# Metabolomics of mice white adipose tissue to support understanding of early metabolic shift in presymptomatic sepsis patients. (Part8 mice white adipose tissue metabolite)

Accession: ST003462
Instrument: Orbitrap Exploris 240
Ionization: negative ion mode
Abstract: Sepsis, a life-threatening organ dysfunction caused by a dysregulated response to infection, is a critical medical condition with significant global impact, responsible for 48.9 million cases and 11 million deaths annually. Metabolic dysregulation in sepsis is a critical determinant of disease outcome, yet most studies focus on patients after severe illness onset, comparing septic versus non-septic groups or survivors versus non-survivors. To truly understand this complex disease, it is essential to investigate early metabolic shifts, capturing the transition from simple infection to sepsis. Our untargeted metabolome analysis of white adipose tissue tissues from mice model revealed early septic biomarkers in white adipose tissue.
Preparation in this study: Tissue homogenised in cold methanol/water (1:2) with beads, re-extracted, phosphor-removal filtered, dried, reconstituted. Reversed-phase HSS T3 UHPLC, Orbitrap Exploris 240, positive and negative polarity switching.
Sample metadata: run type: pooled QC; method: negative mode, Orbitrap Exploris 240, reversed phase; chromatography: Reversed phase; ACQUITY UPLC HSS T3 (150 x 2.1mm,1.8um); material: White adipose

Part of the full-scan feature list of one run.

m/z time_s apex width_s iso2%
314.209 388 4.8e4 4 -
172.098 388 3.6e4 3 -
213.964 388 1.4e5 4 -
246.992 388 7.7e4 3 -
193.877 389 2.0e5 62 -
269.975 389 5.9e4 4 -
357.214 389 4.8e4 4 -
562.300 389 4.1e4 3 -
332.165 389 3.8e4 7 -
280.004 389 3.6e4 3 -
378.065 389 3.2e4 3 -
210.867 390 4.5e4 68 -
456.294 390 1.1e5 3 -
406.050 390 7.5e4 3 -
682.341 390 3.7e4 3 -
271.166 391 8.3e4 3 -
195.874 391 6.7e4 58 -
289.895 391 3.2e4 38 -
388.005 392 1.2e5 3 -
385.246 392 7.6e4 5 -
363.065 392 6.2e4 3 -
390.002 392 5.6e4 3 -
331.128 392 5.4e4 3 -
257.049 392 5.3e4 3 -
365.066 392 4.1e4 3 -
137.024 392 7.1e4 3 -
358.198 392 6.5e4 3 -
406.198 392 6.4e4 3 -
499.239 392 3.4e4 4 -
785.898 393 1.1e5 3 -
599.274 393 7.2e4 3 -
343.198 394 6.3e4 3 -
891.774 394 5.1e4 3 -
302.151 394 1.7e5 3 -
330.204 394 1.6e5 3 -
340.836 395 3.6e4 73 -
378.065 396 1.5e5 3 -
368.036 396 7.2e4 3 -
250.884 396 5.5e4 58 -
213.915 396 1.3e5 99 -
243.890 396 1.3e5 71 -
300.193 396 1.1e5 3 -
371.266 396 7.9e4 3 -
391.198 396 6.2e4 3 -
286.177 396 5.7e4 3 -
380.062 396 5.3e4 3 -
207.976 396 5.1e4 88 -
303.926 396 4.4e4 8 -
209.923 396 3.3e4 12 -
399.273 397 1.0e5 3 -
366.146 397 4.5e4 3 -
324.835 397 4.1e4 11 -
133.907 398 6.5e4 19 -
289.934 398 5.9e4 78 -
245.887 398 5.2e4 41 -
192.067 398 1.0e5 3 -
357.214 399 5.8e4 3 -
485.223 399 3.6e4 5 -
873.938 400 1.5e5 3 -
371.230 400 9.8e4 3 -
316.188 400 7.5e4 4 -
159.066 400 6.9e4 3 -
435.225 400 5.7e4 3 -
326.209 400 5.6e4 3 -
211.018 400 7.7e4 2 -
344.183 400 7.5e4 3 -
955.501 400 5.0e4 3 -
178.880 400 4.9e4 27 -
388.094 401 1.7e5 3 -
378.065 401 1.2e5 3 -
341.935 402 1.9e5 5 -
358.198 402 1.2e5 3 -
225.008 402 9.2e4 8 -
333.903 402 5.7e4 6 -
357.011 402 4.3e4 9 -
330.204 402 1.1e5 3 -
295.112 402 1.1e5 3 -
149.887 403 1.6e5 73 -
138.907 404 1.4e5 90 -
151.884 404 5.3e4 62 -
405.251 404 4.3e4 3 -
392.183 404 3.9e4 4 -
121.029 404 1.6e5 3 -
350.172 404 1.3e5 3 -
331.906 404 1.2e5 6 -
646.848 404 9.0e4 2 -
342.935 404 4.0e4 5 -
364.188 404 3.7e4 5 -
452.238 405 1.1e5 3 -
401.241 405 8.1e4 3 -
487.160 405 7.6e4 3 -
374.222 405 7.5e4 3 -
271.929 405 6.2e4 72 -
133.907 405 5.9e4 17 -
334.177 405 5.5e4 3 -
384.250 405 3.9e4 3 -
207.012 406 8.5e4 3 -
422.079 406 1.4e5 3 -
412.050 406 1.0e5 3 -
101.981 406 5.2e4 49 -
168.989 407 6.5e4 3 -
159.066 407 6.3e4 3 -
154.974 407 5.1e4 54 -
387.941 407 5.1e4 3 -
372.214 407 4.7e4 3 -
321.095 408 9.8e4 3 -
762.396 408 9.8e4 3 -
445.267 408 4.5e4 3 -
115.076 408 4.5e4 3 -
399.261 408 3.4e4 4 -
442.217 408 1.4e5 3 -
929.468 408 9.6e4 3 -
435.238 408 7.9e4 3 -
462.257 408 7.2e4 3 -
930.137 408 4.1e4 3 -
316.167 409 6.3e4 3 -
392.219 409 4.0e4 4 -
689.862 409 3.8e4 3 -
377.041 410 7.9e4 3 -
428.202 410 7.7e4 3 -
331.036 410 7.6e4 3 -
367.013 410 6.2e4 3 -
402.021 410 4.9e4 3 -
414.047 410 4.3e4 3 -
286.039 410 3.1e4 3 -
412.050 411 1.6e5 5 -
236.979 411 1.1e5 4 -
300.193 411 7.8e4 3 -
499.239 411 7.6e4 2 -
230.140 411 6.7e4 3 -
152.978 411 5.0e4 66 -
440.220 411 4.9e4 2 -
345.143 411 4.2e4 3 -
247.119 411 3.9e4 3 -
391.149 411 3.7e4 3 -
385.246 411 3.7e4 3 -
377.081 411 3.4e4 3 -
301.914 412 2.0e5 3 -
311.943 412 1.5e5 3 -
347.919 412 1.5e5 3 -
329.953 412 1.2e5 3 -
328.995 412 9.1e4 3 -
340.224 412 6.5e4 3 -
337.891 412 5.7e4 3 -
192.993 413 1.7e5 74 -
179.035 413 5.2e4 3 -
357.214 414 8.3e4 3 -
371.230 414 5.7e4 9 -
485.222 414 3.4e4 3 -
243.135 414 1.3e5 3 -
131.071 414 1.2e5 5 -
330.204 414 1.1e5 3 -
314.209 414 1.1e5 5 -
279.112 414 5.4e4 3 -
198.114 414 4.9e4 5 -
306.131 414 4.2e4 3 -
516.286 415 9.6e4 3 -
346.180 415 9.1e4 3 -
454.267 415 8.8e4 3 -
300.193 415 8.3e4 3 -
556.274 415 6.2e4 3 -
316.167 416 1.0e5 3 -
360.196 416 9.7e4 3 -
119.908 416 8.8e4 5 -
274.166 416 7.7e4 3 -
358.198 416 5.5e4 4 -
547.239 416 5.1e4 3 -
219.952 416 4.2e4 35 -
515.234 416 3.8e4 6 -
182.009 416 3.2e4 5 -
384.175 417 1.8e5 3 -
333.178 417 8.6e4 3 -
433.246 417 6.2e4 3 -
660.843 417 5.3e4 3 -
316.188 417 4.1e4 3 -
378.203 418 6.3e4 3 -
487.306 418 6.1e4 3 -
497.335 418 3.2e4 3 -
527.270 418 9.2e4 3 -
514.325 418 6.2e4 3 -
372.214 418 4.6e4 5 -
449.255 418 4.2e4 3 -
510.312 418 3.3e4 3 -
344.219 419 4.3e4 3 -
456.233 420 1.5e5 4 -
127.076 420 1.2e5 3 -
280.952 420 1.0e5 3 -
318.192 420 8.1e4 2 -
334.178 420 5.8e4 3 -
378.217 420 5.2e4 5 -
405.235 420 5.1e4 3 -
172.098 420 1.7e5 3 -
196.025 420 9.3e4 3 -
199.043 420 7.8e4 3 -
103.040 420 7.0e4 3 -
415.235 421 6.9e4 3 -
111.082 421 4.2e4 3 -
318.005 421 3.6e4 3 -
180.989 422 1.5e5 4 -
137.024 422 5.7e4 3 -
